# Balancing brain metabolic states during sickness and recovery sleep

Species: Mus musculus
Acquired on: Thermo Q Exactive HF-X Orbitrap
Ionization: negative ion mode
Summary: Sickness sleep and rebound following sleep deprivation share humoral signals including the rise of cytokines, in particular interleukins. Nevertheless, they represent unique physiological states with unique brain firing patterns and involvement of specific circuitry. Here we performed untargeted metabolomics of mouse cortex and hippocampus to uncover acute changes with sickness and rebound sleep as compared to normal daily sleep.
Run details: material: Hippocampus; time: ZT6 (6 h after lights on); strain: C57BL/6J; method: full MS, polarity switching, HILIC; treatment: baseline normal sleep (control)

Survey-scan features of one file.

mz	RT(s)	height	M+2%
519.0522	642	3.0e6	4
116.9284	642	2.6e6	-
358.9477	642	1.4e6	-
184.9855	642	8.6e5	-
378.9812	642	5.0e5	-
195.9057	642	3.0e5	-
456.9684	642	3.0e5	-
117.9286	642	3.0e5	-
165.0404	643	2.1e6	-
209.0302	643	1.9e6	-
151.0395	643	1.0e6	-
313.0040	643	4.7e5	-
96.0090	643	3.6e5	-
202.9880	643	3.4e5	-
401.0601	644	3.3e6	-
563.1133	644	2.3e6	-
93.0345	645	3.8e6	-
434.9863	645	3.0e6	-
86.9745	645	2.4e6	-
112.0515	645	1.8e6	-
234.9233	645	1.4e6	-
403.0085	645	8.1e5	-
146.0458	645	8.0e5	-
130.0326	645	6.4e5	-
401.0509	645	5.5e5	-
87.0451	646	3.0e6	-
358.9064	646	6.2e5	-
374.8661	646	6.2e5	-
101.0607	647	4.1e6	-
184.9856	647	3.1e6	-
272.8875	647	4.8e5	-
256.8714	647	3.1e5	-
174.9452	649	1.3e6	-
536.9137	649	7.3e5	-
129.0556	649	5.0e5	-
105.0192	649	3.8e5	-
156.9429	650	3.9e6	-
790.8318	650	2.3e6	-
156.9409	650	1.8e6	-
174.9964	650	1.4e6	-
94.9976	650	6.2e5	-
350.9073	651	3.8e6	-
156.9611	651	3.3e6	-
174.9435	651	2.9e6	-
350.9021	651	1.2e6	-
407.8380	651	7.9e5	-
156.9377	651	5.5e5	-
156.9810	651	5.4e5	-
87.4762	652	3.4e6	-
185.9414	652	2.9e6	-
350.8666	652	2.3e6	-
205.9385	652	1.6e6	-
80.9632	652	7.7e5	-
94.9826	652	7.6e5	-
131.7225	652	6.8e5	-
350.9570	652	5.6e5	-
238.9389	652	5.1e5	-
173.9489	653	4.3e6	-
175.6325	653	2.0e6	-
196.9149	653	9.3e5	-
76.9797	653	8.9e5	-
249.8848	653	7.5e5	-
107.9634	653	7.0e5	-
107.4650	653	6.7e5	-
406.8402	653	6.5e5	-
87.7311	654	4.4e6	-
878.8140	654	4.1e6	-
87.7320	654	3.7e6	-
548.8542	654	3.5e6	-
966.7965	654	2.4e6	-
550.8425	654	1.1e6	-
724.8183	654	6.1e5	-
131.7240	654	6.0e5	-
412.8339	654	5.6e5	-
248.8868	654	5.5e5	-
394.8368	654	4.4e5	-
156.9421	655	4.0e6	-
138.9354	655	2.3e6	-
156.9102	655	8.0e5	-
726.8086	655	5.3e5	-
353.9285	655	4.6e5	-
186.9355	656	4.4e6	-
174.9630	656	3.9e6	-
174.9429	656	3.3e6	-
350.9103	656	2.8e6	-
156.9521	656	1.1e6	-
151.0400	656	9.5e5	-
86.9701	656	6.8e5	-
135.9450	656	6.1e5	-
166.0507	656	3.8e5	-
86.9809	657	2.1e6	-
611.1443	657	6.5e5	-
201.4124	657	6.1e5	-
286.8968	659	5.1e5	-
157.5200	659	3.2e5	-
156.9300	660	2.9e6	-
305.0687	660	8.1e5	-
156.9358	660	5.0e5	-
156.9504	661	2.3e6	-
174.9641	662	2.3e6	-
